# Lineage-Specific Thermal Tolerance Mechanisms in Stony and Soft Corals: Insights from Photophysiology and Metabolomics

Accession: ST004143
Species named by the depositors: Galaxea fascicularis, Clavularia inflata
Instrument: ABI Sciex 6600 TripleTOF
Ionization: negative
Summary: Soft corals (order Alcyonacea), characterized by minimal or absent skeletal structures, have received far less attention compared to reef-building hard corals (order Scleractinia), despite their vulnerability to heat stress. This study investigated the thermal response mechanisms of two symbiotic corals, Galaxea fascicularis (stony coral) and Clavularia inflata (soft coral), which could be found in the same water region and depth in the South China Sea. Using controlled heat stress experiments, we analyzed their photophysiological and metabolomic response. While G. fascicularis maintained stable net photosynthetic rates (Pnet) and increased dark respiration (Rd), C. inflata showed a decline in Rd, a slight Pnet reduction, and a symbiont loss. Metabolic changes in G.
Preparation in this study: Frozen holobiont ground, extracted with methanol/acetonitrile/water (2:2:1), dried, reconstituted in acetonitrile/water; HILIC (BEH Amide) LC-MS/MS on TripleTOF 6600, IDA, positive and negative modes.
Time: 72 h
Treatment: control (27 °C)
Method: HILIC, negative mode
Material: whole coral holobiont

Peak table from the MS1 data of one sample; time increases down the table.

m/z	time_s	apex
455.083	317	1.0e4
437.073	317	9.7e3
462.090	317	9.0e3
629.347	317	3.3e3
493.224	317	3.1e3
674.223	317	2.8e3
460.255	317	2.6e3
415.120	317	1.5e4
300.017	317	5.7e3
571.250	317	4.9e3
496.250	317	3.6e3
458.297	317	2.9e3
683.281	318	9.9e3
483.120	318	3.2e3
528.296	318	3.1e3
653.386	318	2.7e3
654.413	318	2.6e3
1081.592	318	2.6e3
294.155	318	2.5e3
675.325	318	2.4e3
597.213	318	3.1e4
348.056	318	1.4e4
374.204	318	1.2e4
344.007	318	1.1e4
497.158	318	6.8e3
326.074	318	5.4e3
307.077	318	5.0e3
821.342	318	4.0e3
329.059	318	3.3e3
266.063	318	3.0e3
235.082	318	2.7e3
185.069	318	2.6e3
347.060	318	2.5e3
417.199	318	2.5e3
641.350	319	2.4e4
742.410	319	2.3e4
226.072	319	2.2e4
611.228	319	1.8e4
200.093	319	1.4e4
182.082	319	1.1e4
530.258	319	9.2e3
167.059	319	8.8e3
620.273	319	8.4e3
168.066	319	7.3e3
243.313	319	6.1e3
270.080	319	5.2e3
615.309	320	1.9e4
587.279	320	1.8e4
282.037	320	3.8e3
514.285	320	3.2e3
372.186	320	2.8e3
686.390	320	1.4e4
419.064	320	1.1e4
396.126	320	6.0e3
363.074	320	6.0e3
205.082	320	4.9e3
619.310	320	3.2e3
784.489	320	2.5e3
927.473	321	4.5e3
264.055	322	4.1e3
214.929	322	2.4e3
358.198	324	6.0e3
294.826	324	2.6e3
135.030	325	7.3e3
570.361	325	5.4e3
528.258	325	3.8e3
234.134	325	3.6e3
443.224	325	3.4e3
529.335	325	2.5e3
458.297	325	2.3e3
141.067	325	4.0e3
501.265	325	3.4e3
472.003	325	3.3e3
486.256	325	3.3e3
473.985	325	3.0e3
485.308	325	2.8e3
851.503	325	2.6e3
160.098	325	2.3e3
470.022	326	2.4e3
160.949	327	1.9e4
179.056	327	1.7e4
557.340	327	5.2e3
528.716	327	4.1e3
272.970	327	3.5e3
256.991	327	2.7e3
452.942	327	2.4e3
494.955	327	2.4e3
632.867	327	2.4e3
310.934	328	3.3e4
252.893	328	3.2e4
490.856	328	2.8e4
434.801	328	2.6e4
532.779	328	2.1e4
114.980	328	1.9e4
254.968	328	1.5e4
396.846	328	1.5e4
644.800	328	1.3e4
728.732	328	1.1e4
474.738	328	9.9e3
730.715	328	9.6e3
592.807	328	9.5e3
494.827	328	9.1e3
690.783	328	7.8e3
670.691	328	7.5e3
586.757	328	7.5e3
726.745	328	7.0e3
672.670	328	6.6e3
636.697	328	5.7e3
734.675	328	5.5e3
314.980	328	5.0e3
692.763	328	4.9e3
830.673	328	4.6e3
452.894	328	4.5e3
450.920	328	4.4e3
710.628	328	4.4e3
438.773	328	4.4e3
832.652	328	4.0e3
490.779	328	3.9e3
550.870	328	3.8e3
496.806	328	3.4e3
736.656	328	3.4e3
354.967	328	3.2e3
928.650	328	2.9e3
338.937	328	2.8e3
790.737	328	2.7e3
868.625	328	2.7e3
412.958	328	2.7e3
924.686	328	2.5e3
408.911	328	3.3e4
432.814	328	2.8e4
448.845	328	2.4e4
588.833	328	2.3e4
530.791	328	2.0e4
630.756	328	1.8e4
546.822	328	1.8e4
506.887	328	1.7e4
534.759	328	1.6e4
628.768	328	1.5e4
352.944	328	1.5e4
298.864	328	1.4e4
632.738	328	1.3e4
688.799	328	1.2e4
196.926	328	1.1e4
472.749	328	1.1e4
634.716	328	9.8e3
686.810	328	9.4e3
570.726	328	9.1e3
212.957	328	9.0e3
536.739	328	8.4e3
488.781	328	8.2e3
732.694	328	7.2e3
398.824	328	6.8e3
299.002	328	6.5e3
672.675	328	6.4e3
826.710	328	6.0e3
668.703	328	5.7e3
768.667	328	5.0e3
828.691	328	5.0e3
674.653	328	4.7e3
788.754	328	4.5e3
742.777	328	4.3e3
786.772	328	4.3e3
770.649	328	4.2e3
977.481	328	4.2e3
604.864	328	4.1e3
370.946	328	4.0e3
588.755	328	3.9e3
606.851	328	3.7e3
594.783	328	3.7e3
712.611	328	3.7e3
684.734	328	3.6e3
396.979	328	3.4e3
808.605	328	3.2e3
766.680	328	3.1e3
744.773	328	3.0e3
810.587	328	3.0e3
824.724	328	2.8e3
834.634	328	2.8e3
926.669	328	2.7e3
626.693	328	2.6e3
686.730	328	2.6e3
468.922	328	2.6e3
192.957	328	2.5e3
390.804	329	1.1e4
572.714	329	1.1e4
574.696	329	7.2e3
338.816	329	7.0e3
270.146	329	6.4e3
430.739	329	4.1e3
610.661	329	3.9e3
708.639	329	3.3e3
772.630	329	3.2e3
648.847	329	2.9e3
300.860	329	2.6e3
866.643	329	2.5e3
336.823	329	2.9e4
436.779	329	1.5e4
374.773	329	1.3e4
292.828	329	1.1e4
512.685	329	4.9e3
